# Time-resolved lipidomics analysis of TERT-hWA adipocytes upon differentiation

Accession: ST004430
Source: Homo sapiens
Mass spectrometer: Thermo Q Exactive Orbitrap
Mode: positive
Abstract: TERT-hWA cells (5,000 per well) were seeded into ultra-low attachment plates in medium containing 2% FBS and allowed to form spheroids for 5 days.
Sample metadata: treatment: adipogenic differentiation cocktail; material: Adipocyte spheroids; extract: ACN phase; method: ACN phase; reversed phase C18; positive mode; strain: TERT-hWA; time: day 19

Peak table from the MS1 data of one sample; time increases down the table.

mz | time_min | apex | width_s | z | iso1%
626.845 | 0.33 | 1.0e4 | 16 | - | -
261.222 | 0.37 | 1.1e4 | 27 | - | -
275.124 | 0.42 | 1.2e4 | 27 | - | -
379.362 | 0.46 | 1.2e4 | 19 | - | -
256.087 | 0.51 | 1.2e4 | 16 | - | -
514.877 | 0.51 | 1.2e4 | 19 | - | -
331.223 | 0.51 | 1.0e4 | 24 | - | -
431.932 | 0.55 | 1.2e4 | 11 | - | -
324.237 | 0.55 | 1.1e4 | 14 | - | -
335.221 | 0.60 | 1.1e4 | 14 | - | -
271.170 | 0.64 | 1.4e4 | 24 | - | -
337.235 | 0.64 | 1.1e4 | 24 | - | -
267.121 | 0.82 | 1.6e5 | 16 | - | -
300.183 | 0.82 | 1.1e5 | 14 | - | -
253.141 | 0.87 | 1.8e5 | 16 | - | -
295.152 | 0.87 | 1.8e5 | 22 | - | -
255.121 | 0.87 | 1.8e5 | 16 | - | -
375.216 | 0.87 | 1.7e5 | 8 | - | -
298.186 | 0.87 | 1.6e5 | 8 | - | -
403.231 | 0.87 | 1.5e5 | 16 | - | -
294.155 | 0.87 | 1.4e5 | 22 | - | -
297.168 | 0.87 | 1.3e5 | 14 | - | -
313.163 | 0.87 | 1.2e5 | 19 | - | -
327.178 | 0.87 | 1.2e5 | 11 | - | -
317.115 | 0.87 | 1.2e5 | 16 | - | -
311.147 | 0.87 | 7.6e4 | 22 | - | -
281.173 | 0.91 | 1.6e5 | 16 | - | -
337.199 | 0.91 | 1.2e5 | 11 | - | -
296.244 | 0.91 | 7.9e4 | 19 | - | -
311.256 | 0.91 | 7.0e4 | 30 | - | -
251.162 | 0.96 | 1.9e5 | 14 | - | -
500.380 | 0.96 | 1.8e5 | 8 | - | -
377.230 | 0.96 | 1.8e5 | 11 | - | -
263.162 | 0.96 | 9.2e4 | 14 | - | -
319.188 | 0.96 | 6.7e4 | 22 | - | -
307.188 | 1.00 | 8.5e4 | 14 | - | -
298.238 | 1.00 | 8.3e4 | 19 | - | -
321.204 | 1.00 | 8.1e4 | 14 | - | -
270.207 | 1.00 | 7.7e4 | 11 | - | -
345.204 | 1.00 | 6.2e4 | 19 | - | -
335.220 | 1.00 | 6.0e4 | 33 | - | -
257.129 | 1.05 | 1.5e5 | 14 | - | -
277.143 | 1.05 | 1.4e5 | 11 | - | -
258.207 | 1.05 | 1.1e5 | 16 | - | -
253.180 | 1.05 | 1.1e5 | 24 | - | -
272.222 | 1.05 | 1.0e5 | 41 | - | -
281.211 | 1.05 | 9.1e4 | 19 | - | -
255.196 | 1.05 | 8.9e4 | 24 | - | -
286.238 | 1.05 | 8.7e4 | 38 | - | -
309.205 | 1.05 | 8.3e4 | 51 | - | -
289.178 | 1.05 | 6.9e4 | 16 | - | -
302.233 | 1.05 | 6.3e4 | 27 | - | -
265.179 | 1.05 | 6.3e4 | 22 | - | -
284.222 | 1.05 | 5.9e4 | 27 | - | -
377.209 | 1.05 | 5.5e4 | 16 | - | -
310.238 | 1.05 | 5.3e4 | 22 | - | -
304.212 | 1.05 | 4.4e4 | 48 | - | -
359.220 | 1.05 | 4.2e4 | 19 | - | -
526.774 | 1.05 | 4.2e4 | 27 | - | -
336.253 | 1.05 | 3.6e4 | 40 | - | -
546.614 | 1.05 | 3.6e4 | 14 | - | -
294.228 | 1.09 | 1.7e5 | 8 | - | -
311.184 | 1.09 | 1.5e5 | 22 | - | -
322.258 | 1.09 | 1.1e5 | 11 | - | -
342.373 | 1.09 | 9.8e4 | 11 | - | -
316.249 | 1.09 | 7.3e4 | 27 | - | -
334.238 | 1.09 | 5.0e4 | 27 | - | -
608.568 | 1.09 | 4.5e4 | 14 | - | -
326.233 | 1.09 | 4.5e4 | 30 | - | -
319.226 | 1.09 | 4.5e4 | 46 | - | -
285.206 | 1.09 | 4.4e4 | 27 | - | -
330.228 | 1.09 | 3.8e4 | 43 | - | -
344.243 | 1.09 | 3.1e4 | 53 | - | -
266.233 | 1.14 | 1.8e5 | 8 | - | -
281.138 | 1.14 | 1.8e5 | 14 | - | -
502.319 | 1.14 | 1.5e5 | 19 | - | -
516.334 | 1.14 | 1.4e5 | 16 | - | -
294.264 | 1.14 | 1.3e5 | 8 | - | -
386.254 | 1.14 | 8.2e4 | 11 | - | -
283.190 | 1.14 | 6.1e4 | 30 | - | -
322.223 | 1.14 | 5.8e4 | 27 | - | -
454.715 | 1.14 | 4.8e4 | 16 | - | -
338.269 | 1.18 | 1.3e5 | 14 | - | -
456.712 | 1.18 | 7.3e4 | 21 | - | -
398.753 | 1.18 | 7.2e4 | 24 | - | -
514.670 | 1.18 | 6.5e4 | 14 | - | -
458.709 | 1.18 | 4.6e4 | 19 | - | -
354.264 | 1.18 | 4.2e4 | 32 | - | -
308.222 | 1.18 | 4.0e4 | 35 | - | -
342.264 | 1.23 | 9.7e4 | 22 | - | -
303.232 | 1.23 | 9.4e4 | 22 | - | -
314.233 | 1.23 | 9.1e4 | 27 | - | -
340.794 | 1.23 | 9.0e4 | 32 | - | -
342.228 | 1.23 | 8.5e4 | 14 | - | -
329.209 | 1.23 | 8.5e4 | 19 | - | -
340.249 | 1.23 | 7.3e4 | 19 | - | -
334.295 | 1.23 | 6.4e4 | 16 | - | -
396.755 | 1.23 | 5.5e4 | 22 | - | -
295.227 | 1.23 | 5.3e4 | 96 | - | -
440.265 | 1.23 | 4.9e4 | 11 | - | -
342.790 | 1.23 | 3.8e4 | 16 | - | -
516.668 | 1.23 | 3.6e4 | 14 | - | -
326.269 | 1.23 | 3.5e4 | 70 | - | -
376.270 | 1.23 | 3.4e4 | 11 | - | -
285.185 | 1.27 | 1.2e5 | 21 | - | -
475.292 | 1.27 | 8.8e4 | 16 | - | -
338.797 | 1.27 | 8.4e4 | 32 | - | -
270.243 | 1.27 | 6.7e4 | 19 | - | -
420.258 | 1.27 | 5.6e4 | 14 | - | -
257.212 | 1.27 | 5.0e4 | 27 | - | -
344.280 | 1.27 | 4.7e4 | 72 | - | -
254.248 | 1.27 | 4.6e4 | 16 | - | -
332.244 | 1.27 | 4.5e4 | 35 | - | -
367.246 | 1.27 | 4.1e4 | 27 | - | -
317.317 | 1.27 | 3.3e4 | 24 | - | -
257.100 | 1.32 | 1.3e5 | 11 | - | -
280.838 | 1.32 | 1.2e5 | 59 | - | -
271.170 | 1.32 | 1.2e5 | 13 | - | -
609.380 | 1.32 | 1.0e5 | 8 | - | -
251.128 | 1.32 | 9.8e4 | 8 | - | -
282.835 | 1.32 | 9.5e4 | 43 | - | -
328.248 | 1.32 | 8.5e4 | 32 | - | -
357.238 | 1.32 | 8.0e4 | 16 | - | -
370.259 | 1.32 | 7.9e4 | 22 | - | -
330.264 | 1.32 | 7.2e4 | 43 | - | -
283.227 | 1.32 | 5.1e4 | 45 | - | -
406.784 | 1.32 | 4.7e4 | 38 | - | -
350.822 | 1.32 | 4.6e4 | 142 | - | -
388.306 | 1.32 | 2.8e4 | 21 | - | -
325.236 | 1.32 | 2.6e4 | 21 | - | -
466.741 | 1.32 | 2.4e4 | 24 | - | -
325.200 | 1.36 | 1.1e5 | 21 | - | -
350.269 | 1.36 | 8.4e4 | 32 | - | -
323.221 | 1.36 | 8.4e4 | 21 | - | -
368.280 | 1.36 | 7.7e4 | 21 | - | -
305.211 | 1.36 | 6.1e4 | 32 | - | -
345.240 | 1.36 | 4.1e4 | 51 | - | -
474.773 | 1.36 | 3.0e4 | 35 | - | -
374.254 | 1.36 | 3.0e4 | 16 | - | -
422.770 | 1.36 | 3.0e4 | 64 | - | -
424.767 | 1.36 | 2.3e4 | 19 | - | -
352.285 | 1.41 | 1.4e5 | 24 | 1 | 25
543.342 | 1.41 | 1.2e5 | 11 | 2 | 57
337.236 | 1.41 | 8.6e4 | 40 | - | -
376.306 | 1.41 | 8.1e4 | 11 | - | -
356.243 | 1.41 | 7.8e4 | 27 | - | -
280.249 | 1.41 | 5.4e4 | 19 | - | -
358.296 | 1.41 | 5.2e4 | 61 | - | -
346.296 | 1.41 | 4.2e4 | 32 | - | -
263.201 | 1.41 | 2.8e4 | 21 | - | -
388.269 | 1.41 | 2.3e4 | 21 | - | -
488.799 | 1.41 | 2.2e4 | 53 | - | -
499.315 | 1.45 | 1.0e5 | 11 | - | -
287.201 | 1.45 | 9.1e4 | 29 | - | -
316.285 | 1.45 | 7.5e4 | 24 | - | -
293.210 | 1.45 | 7.1e4 | 43 | - | -
332.259 | 1.45 | 5.2e4 | 19 | - | -
328.285 | 1.45 | 4.4e4 | 86 | - | -
398.291 | 1.45 | 3.7e4 | 11 | - | -
404.820 | 1.45 | 3.6e4 | 123 | - | -
390.322 | 1.45 | 3.3e4 | 27 | - | -
271.206 | 1.45 | 3.0e4 | 19 | - | -
352.249 | 1.45 | 2.8e4 | 19 | - | -
277.180 | 1.50 | 1.2e5 | 11 | - | -
466.294 | 1.50 | 1.1e5 | 13 | - | -
348.826 | 1.50 | 7.3e4 | 268 | - | -
366.301 | 1.50 | 4.0e4 | 61 | - | -
336.852 | 1.50 | 2.4e4 | 45 | - | -
309.242 | 1.50 | 2.1e4 | 24 | - | -
266.139 | 1.50 | 2.0e4 | 29 | - | -
365.137 | 1.54 | 1.8e5 | 11 | - | -
384.275 | 1.54 | 1.3e5 | 13 | - | -
339.217 | 1.54 | 1.3e5 | 11 | - | -
291.195 | 1.54 | 6.1e4 | 13 | - | -
364.285 | 1.54 | 4.7e4 | 16 | - | -
271.116 | 1.54 | 4.6e4 | 16 | - | -
394.296 | 1.54 | 2.2e4 | 16 | - | -
273.862 | 1.54 | 2.1e4 | 37 | - | -
307.189 | 1.59 | 1.5e5 | 11 | - | -
382.259 | 1.59 | 8.5e4 | 13 | - | -
271.191 | 1.59 | 6.1e4 | 8 | - | -
437.375 | 1.59 | 5.0e4 | 11 | - | -
286.274 | 1.59 | 4.5e4 | 43 | - | -
358.343 | 1.63 | 1.7e5 | 8 | - | -
294.243 | 1.63 | 1.2e5 | 11 | - | -
265.217 | 1.63 | 1.2e5 | 11 | - | -
310.274 | 1.63 | 8.9e4 | 8 | - | -
378.322 | 1.63 | 6.4e4 | 11 | - | -
255.178 | 1.63 | 2.8e4 | 11 | - | -
476.770 | 1.63 | 2.2e4 | 16 | - | -
357.148 | 1.67 | 1.7e5 | 16 | 1 | 29
369.348 | 1.67 | 1.2e5 | 8 | - | -
251.201 | 1.67 | 1.1e5 | 13 | - | -
415.107 | 1.67 | 6.7e4 | 16 | - | -
425.136 | 1.67 | 6.6e4 | 11 | - | -
477.097 | 1.67 | 6.0e4 | 13 | - | -
496.268 | 1.67 | 5.2e4 | 11 | - | -
380.223 | 1.67 | 4.4e4 | 11 | - | -
499.079 | 1.67 | 4.2e4 | 11 | - | -
493.123 | 1.67 | 4.1e4 | 11 | - | -
305.247 | 1.67 | 4.0e4 | 21 | - | -
483.094 | 1.67 | 3.4e4 | 11 | - | -
395.277 | 1.67 | 3.1e4 | 11 | - | -
339.253 | 1.67 | 2.6e4 | 64 | - | -
284.850 | 1.67 | 2.0e4 | 16 | - | -
386.327 | 1.67 | 1.9e4 | 16 | - | -
664.464 | 1.72 | 1.5e5 | 8 | - | -
288.254 | 1.72 | 1.2e5 | 11 | - | -
372.275 | 1.72 | 1.2e5 | 13 | - | -
343.259 | 1.72 | 1.0e5 | 11 | - | -
412.306 | 1.72 | 5.6e4 | 11 | - | -
289.179 | 1.72 | 3.9e4 | 11 | - | -
416.338 | 1.72 | 2.7e4 | 16 | - | -
258.171 | 1.72 | 2.6e4 | 29 | - | -
420.812 | 1.72 | 2.4e4 | 120 | - | -
290.233 | 1.72 | 2.3e4 | 24 | - | -
323.257 | 1.72 | 1.9e4 | 27 | - | -
294.264 | 1.76 | 9.4e4 | 11 | - | -
529.383 | 1.76 | 8.6e4 | 11 | - | -
277.238 | 1.76 | 7.0e4 | 13 | - | -
368.317 | 1.76 | 5.5e4 | 26 | - | -
616.464 | 1.76 | 5.3e4 | 11 | - | -
314.306 | 1.76 | 5.2e4 | 88 | - | -
326.233 | 1.76 | 3.3e4 | 16 | - | -
256.300 | 1.76 | 3.1e4 | 11 | - | -
489.359 | 1.81 | 1.6e5 | 13 | - | -
416.268 | 1.81 | 1.5e5 | 11 | - | -
507.370 | 1.81 | 1.1e5 | 11 | 2 | 56
289.216 | 1.81 | 7.3e4 | 48 | - | -
572.438 | 1.81 | 7.2e4 | 13 | - | -
362.853 | 1.81 | 4.7e4 | 241 | - | -
334.274 | 1.81 | 4.5e4 | 43 | - | -
319.285 | 1.81 | 3.5e4 | 16 | - | -
362.217 | 1.81 | 2.7e4 | 37 | - | -
352.825 | 1.81 | 2.3e4 | 32 | - | -
271.206 | 1.81 | 2.1e4 | 16 | - | -
548.347 | 1.85 | 1.8e5 | 11 | - | -
460.295 | 1.85 | 1.8e5 | 11 | - | -
485.357 | 1.85 | 1.7e5 | 11 | - | -
368.293 | 1.85 | 1.0e5 | 8 | - | -
528.412 | 1.85 | 1.0e5 | 13 | - | -
488.326 | 1.85 | 9.6e4 | 11 | - | -
278.894 | 1.85 | 6.7e4 | 193 | - | -
366.264 | 1.85 | 5.8e4 | 13 | - | -
273.221 | 1.85 | 3.8e4 | 53 | - | -
285.131 | 1.85 | 3.3e4 | 16 | - | -
746.527 | 1.85 | 3.1e4 | 13 | - | -
368.810 | 1.85 | 2.7e4 | 53 | - | -
438.322 | 1.85 | 2.1e4 | 13 | - | -
432.838 | 1.85 | 1.8e4 | 21 | - | -
352.285 | 1.89 | 1.7e5 | 11 | - | -
484.385 | 1.89 | 1.4e5 | 13 | - | -
342.168 | 1.89 | 1.2e5 | 11 | - | -
262.888 | 1.89 | 1.1e5 | 217 | - | -
352.248 | 1.89 | 1.1e5 | 11 | - | -
310.202 | 1.89 | 8.9e4 | 11 | - | -
265.144 | 1.89 | 8.6e4 | 11 | - | -
307.227 | 1.89 | 6.8e4 | 13 | - | -
276.119 | 1.89 | 5.0e4 | 546 | - | -
399.179 | 1.89 | 4.9e4 | 16 | - | -
346.881 | 1.89 | 4.7e4 | 123 | - | -
366.807 | 1.89 | 2.9e4 | 96 | - | -
382.837 | 1.89 | 2.7e4 | 96 | - | -
280.891 | 1.89 | 2.6e4 | 32 | - | -
266.197 | 1.89 | 2.3e4 | 22 | - | -
269.194 | 1.89 | 2.2e4 | 13 | - | -
820.600 | 1.94 | 1.8e5 | 11 | - | -
288.922 | 1.94 | 1.3e5 | 273 | - | -
306.852 | 1.94 | 1.2e5 | 319 | - | -
281.173 | 1.94 | 9.3e4 | 11 | - | -
356.910 | 1.94 | 7.8e4 | 305 | - | -
294.866 | 1.94 | 6.5e4 | 203 | - | -
702.501 | 1.94 | 5.9e4 | 11 | - | -
364.811 | 1.94 | 5.7e4 | 241 | - | -
276.217 | 1.94 | 5.3e4 | 19 | - | -
414.869 | 1.94 | 4.2e4 | 214 | - | -
271.227 | 1.94 | 3.9e4 | 94 | - | -
267.232 | 1.94 | 3.2e4 | 107 | - | -
374.291 | 1.94 | 3.0e4 | 42 | - | -
350.306 | 1.94 | 2.5e4 | 16 | - | -
349.236 | 1.94 | 2.0e4 | 32 | - | -
426.802 | 1.94 | 1.8e4 | 32 | - | -
318.243 | 1.98 | 1.6e5 | 13 | - | -
440.359 | 1.98 | 1.6e5 | 13 | - | -
320.259 | 1.98 | 1.1e5 | 11 | - | -
658.475 | 1.98 | 8.5e4 | 11 | - | -
322.274 | 1.98 | 3.7e4 | 35 | - | -
296.259 | 1.98 | 3.4e4 | 27 | - | -
318.166 | 1.98 | 3.1e4 | 112 | - | -
400.307 | 2.03 | 1.6e5 | 16 | - | -
396.333 | 2.03 | 1.3e5 | 13 | - | -
614.448 | 2.03 | 1.0e5 | 11 | 1 | 46
428.338 | 2.03 | 4.8e4 | 11 | - | -
296.863 | 2.03 | 2.5e4 | 59 | - | -
426.322 | 2.07 | 1.9e5 | 13 | - | -
570.423 | 2.07 | 1.8e5 | 11 | 1 | 31
338.306 | 2.07 | 1.6e5 | 11 | - | -
352.306 | 2.07 | 1.4e5 | 16 | - | -
398.291 | 2.07 | 1.3e5 | 11 | - | -
356.280 | 2.07 | 8.2e4 | 16 | - | -
331.226 | 2.07 | 7.1e4 | 16 | - | -
372.311 | 2.07 | 4.9e4 | 51 | - | -
580.417 | 2.07 | 3.4e4 | 27 | - | -
257.190 | 2.07 | 3.3e4 | 11 | - | -
386.327 | 2.07 | 2.8e4 | 27 | - | -
371.163 | 2.12 | 1.2e5 | 19 | 1 | 20
766.532 | 2.12 | 8.6e4 | 8 | - | -
439.151 | 2.12 | 5.7e4 | 19 | - | -
340.285 | 2.12 | 4.5e4 | 72 | - | -
335.279 | 2.12 | 4.3e4 | 32 | - | -
507.139 | 2.12 | 3.7e4 | 11 | - | -
491.113 | 2.12 | 3.6e4 | 14 | - | -
429.122 | 2.12 | 3.5e4 | 14 | - | -
394.259 | 2.12 | 3.3e4 | 21 | - | -
370.332 | 2.12 | 2.9e4 | 53 | - | -
351.251 | 2.12 | 2.6e4 | 13 | - | -
602.430 | 2.12 | 2.4e4 | 21 | - | -
366.322 | 2.12 | 2.1e4 | 11 | - | -
722.506 | 2.16 | 1.7e5 | 11 | 1 | 38
305.269 | 2.16 | 1.3e5 | 16 | - | -
362.866 | 2.16 | 4.4e4 | 153 | - | -
558.403 | 2.16 | 4.0e4 | 32 | - | -
536.391 | 2.16 | 3.9e4 | 29 | - | -
374.327 | 2.16 | 3.0e4 | 69 | - | -
390.285 | 2.21 | 1.4e5 | 11 | - | -
480.354 | 2.21 | 7.6e4 | 150 | - | -
362.254 | 2.21 | 7.4e4 | 11 | - | -
367.210 | 2.21 | 7.4e4 | 11 | - | -
568.341 | 2.21 | 7.1e4 | 11 | - | -
457.278 | 2.21 | 2.4e4 | 64 | - | -
306.192 | 2.21 | 2.0e4 | 29 | - | -
389.112 | 2.25 | 1.5e5 | 11 | - | -
258.279 | 2.25 | 1.1e5 | 16 | - | -
551.396 | 2.25 | 9.0e4 | 11 | - | -
368.280 | 2.25 | 8.4e4 | 13 | - | -
253.216 | 2.25 | 5.7e4 | 27 | - | -
466.375 | 2.25 | 4.8e4 | 11 | - | -
340.249 | 2.25 | 4.7e4 | 13 | - | -
298.274 | 2.25 | 4.2e4 | 24 | - | -
514.377 | 2.25 | 3.9e4 | 37 | - | -
586.453 | 2.25 | 3.6e4 | 11 | - | -
294.879 | 2.25 | 3.1e4 | 142 | - | -
293.174 | 2.25 | 3.0e4 | 86 | - | -
267.160 | 2.25 | 2.9e4 | 48 | - | -
391.108 | 2.25 | 2.8e4 | 27 | - | -
338.269 | 2.25 | 2.6e4 | 16 | - | -
324.275 | 2.25 | 1.9e4 | 27 | - | -
264.254 | 2.30 | 1.9e5 | 16 | - | -
261.243 | 2.30 | 1.4e5 | 16 | - | -
422.348 | 2.30 | 1.4e5 | 11 | - | -
269.209 | 2.30 | 1.3e5 | 16 | - | -
342.301 | 2.30 | 8.2e4 | 120 | - | -
278.269 | 2.30 | 8.1e4 | 19 | - | -
313.216 | 2.30 | 6.1e4 | 13 | - | -
852.569 | 2.30 | 6.0e4 | 11 | - | -
492.365 | 2.30 | 4.0e4 | 37 | 2 | 60
360.238 | 2.30 | 2.3e4 | 35 | - | -
376.285 | 2.34 | 1.5e5 | 11 | - | -
507.370 | 2.34 | 1.2e5 | 16 | - | -
529.383 | 2.34 | 9.5e4 | 11 | - | -
808.542 | 2.34 | 8.7e4 | 13 | - | -
470.351 | 2.34 | 4.0e4 | 40 | - | -
310.851 | 2.34 | 3.8e4 | 179 | - | -
390.249 | 2.34 | 2.6e4 | 83 | - | -
280.249 | 2.34 | 2.3e4 | 48 | - | -
305.246 | 2.34 | 2.1e4 | 24 | - | -
276.181 | 2.34 | 1.8e4 | 37 | - | -
485.357 | 2.39 | 1.5e5 | 16 | - | -
378.322 | 2.39 | 1.4e5 | 11 | - | -
350.291 | 2.39 | 7.2e4 | 11 | - | -
498.401 | 2.39 | 4.7e4 | 16 | - | -
258.243 | 2.39 | 3.8e4 | 24 | - | -
514.878 | 2.39 | 3.2e4 | 32 | - | -
348.289 | 2.39 | 2.8e4 | 27 | - | -
377.327 | 2.39 | 2.1e4 | 37 | - | -
463.343 | 2.43 | 1.6e5 | 13 | - | -
544.341 | 2.43 | 1.1e5 | 13 | - | -
764.517 | 2.43 | 1.1e5 | 11 | - | -
323.220 | 2.43 | 6.3e4 | 19 | - | -
318.264 | 2.43 | 6.2e4 | 11 | - | -
628.464 | 2.43 | 5.1e4 | 8 | - | -
372.348 | 2.43 | 4.5e4 | 16 | - | -
334.295 | 2.43 | 3.8e4 | 37 | - | -
394.296 | 2.43 | 3.7e4 | 16 | - | -
486.798 | 2.43 | 2.7e4 | 190 | - | -
453.342 | 2.43 | 1.9e4 | 16 | - | -
530.406 | 2.47 | 7.2e4 | 11 | - | -
429.319 | 2.47 | 7.1e4 | 11 | - | -
454.375 | 2.47 | 4.4e4 | 13 | - | -
470.853 | 2.47 | 2.1e4 | 19 | - | -
426.802 | 2.47 | 2.0e4 | 19 | - | -
284.222 | 2.47 | 2.0e4 | 24 | - | -
441.331 | 2.52 | 1.3e5 | 11 | - | -
412.306 | 2.52 | 4.2e4 | 21 | - | -
410.348 | 2.52 | 3.9e4 | 16 | - | -
790.589 | 2.52 | 2.8e4 | 35 | - | -
504.785 | 2.52 | 2.2e4 | 35 | - | -
629.370 | 2.52 | 1.9e4 | 11 | - | -
419.317 | 2.56 | 1.5e5 | 11 | - | -
520.341 | 2.56 | 1.2e5 | 19 | 1 | 32
